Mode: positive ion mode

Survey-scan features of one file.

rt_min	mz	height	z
15.63	528.405	1.6e1	-
15.63	394.330	1.1e1	-
15.63	236.163	1.1e1	-
15.63	483.817	1.0e1	-
15.64	427.374	3.2e1	-
15.64	170.099	2.1e1	-
15.64	149.027	1.5e1	-
15.64	282.220	1.4e1	-
15.64	396.327	1.3e1	-
15.64	343.807	1.0e1	-
15.66	392.293	1.3e1	-
15.66	114.088	5.1e0	-
15.68	282.276	2.5e1	-
15.68	792.232	7.1e0	-
15.70	428.380	1.3e1	-
15.70	142.099	9.1e0	-
15.71	452.379	2.5e1	-
15.71	611.169	9.7e0	-
15.71	703.532	9.1e0	-
15.71	707.485	6.1e0	-
15.73	614.478	3.4e1	-
15.73	170.096	2.2e1	-
15.73	133.972	2.1e1	-
15.73	407.329	1.7e1	-
15.73	571.450	1.4e1	-
15.73	928.227	1.4e1	-
15.73	443.338	1.2e1	-
15.73	429.387	1.1e1	-
15.73	142.996	8.1e0	-
15.75	228.190	1.9e1	-
15.75	236.160	1.9e1	-
15.75	297.083	1.0e1	-
15.75	377.327	9.1e0	-
15.75	114.962	6.1e0	-
15.76	186.979	1.5e1	-
15.76	613.164	5.1e0	-
15.78	170.092	2.4e1	-
15.78	438.372	2.2e1	-
15.78	482.826	1.9e1	-
15.78	142.095	1.1e1	-
15.78	113.013	5.1e0	-
15.80	391.280	3.3e1	-
15.80	144.979	2.5e1	-
15.80	105.955	1.4e1	-
15.80	291.248	1.1e1	-
15.80	352.311	1.0e1	-
15.80	686.546	8.1e0	-
15.80	399.319	6.1e0	-
15.81	440.351	2.0e1	-
15.81	336.300	1.3e1	-
15.81	136.017	1.0e1	-
15.81	226.152	5.1e0	-
15.81	109.512	4.1e0	-
15.83	715.196	2.3e1	1
15.83	468.387	1.2e1	-
15.83	758.210	1.1e1	-
15.83	100.078	8.1e0	-
15.85	482.397	3.0e1	-
15.85	282.272	2.4e1	-
15.85	106.907	2.2e1	-
15.85	408.368	6.1e0	-
15.87	270.273	1.9e1	-
15.87	124.083	8.8e0	-
15.87	678.248	6.1e0	-
15.88	140.989	3.5e1	-
15.88	139.986	2.3e1	-
15.88	396.332	2.0e1	-
15.88	172.986	1.2e1	-
15.88	100.961	1.1e1	-
15.88	512.405	1.0e1	-
15.90	702.535	2.0e1	-
15.90	102.128	1.3e1	-
15.92	614.487	3.7e1	-
15.92	171.147	2.3e1	-
15.92	282.218	1.9e1	-
15.92	133.970	1.3e1	-
15.92	136.022	1.1e1	-
15.92	394.344	1.0e1	-
15.92	688.196	6.1e0	1
15.93	538.164	1.7e1	-
15.93	519.135	7.1e0	-
15.93	717.184	7.1e0	-
15.95	245.877	2.6e1	-
15.95	113.966	1.5e1	-
15.95	684.205	9.1e0	-
15.95	703.522	8.1e0	-
15.95	746.548	7.1e0	-
15.97	570.456	3.2e1	-
15.97	149.023	2.1e1	-
15.97	101.966	2.0e1	-
15.97	103.089	1.4e1	-
15.97	207.162	7.1e0	-
15.97	1003.275	7.0e0	-
15.97	792.219	4.1e0	-
15.98	271.268	3.8e1	-
15.98	570.443	2.9e1	-
15.98	279.158	1.2e1	-
15.98	483.815	7.1e0	-
16.00	354.293	1.2e1	-
16.00	611.194	1.2e1	-
